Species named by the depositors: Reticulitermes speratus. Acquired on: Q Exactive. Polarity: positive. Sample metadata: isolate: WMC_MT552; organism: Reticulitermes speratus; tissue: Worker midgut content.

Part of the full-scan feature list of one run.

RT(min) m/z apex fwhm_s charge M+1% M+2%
24.07 441.888 3.1e4 44 - - -
24.09 488.446 4.5e4 45 - - -
24.09 266.199 2.2e4 54 - - -
24.11 477.442 9.9e4 12 1 28 -
24.11 406.303 3.3e4 47 - - -
24.14 687.202 2.8e4 58 - - -
24.18 341.905 3.3e4 19 - - -
24.21 489.450 2.1e4 42 - - -
24.23 340.394 4.5e4 18 - - -
24.26 761.221 3.2e4 32 - - -
24.26 401.764 2.7e4 46 - - -
24.28 256.227 3.0e4 9 - - -
24.31 772.615 4.6e4 14 1 53 -
24.31 582.416 4.3e4 33 - - -
24.31 241.216 2.7e4 33 - - -
24.31 310.977 2.5e4 22 - - -
24.31 653.415 2.2e4 82 - - -
24.42 702.214 1.2e5 12 1 61 64
24.42 313.143 2.4e4 30 - - -
24.42 828.517 2.4e4 47 - - -
24.42 348.922 2.1e4 77 - - -
24.45 343.284 3.3e4 83 - - -
24.45 427.282 2.9e4 13 - - -
24.48 405.300 8.6e4 52 - - -
24.48 950.637 3.8e4 9 1 76 -
24.48 443.256 2.4e4 21 - - -
24.48 277.910 2.3e4 66 - - -
24.51 382.839 2.4e4 12 - - -
24.54 728.588 4.4e4 12 - - -
24.54 345.940 2.6e4 63 - - -
24.56 526.410 4.1e4 10 - - -
24.56 676.298 2.7e4 60 - - -
24.59 554.525 2.9e4 10 - - -
24.59 306.894 2.4e4 93 - - -
24.59 386.254 2.2e4 93 - - -
24.62 552.474 3.2e4 8 - - -
24.65 226.012 2.4e4 13 - - -
24.65 724.536 2.4e4 13 - - -
24.67 370.404 3.7e4 18 - - -
24.67 323.957 2.6e4 43 - - -
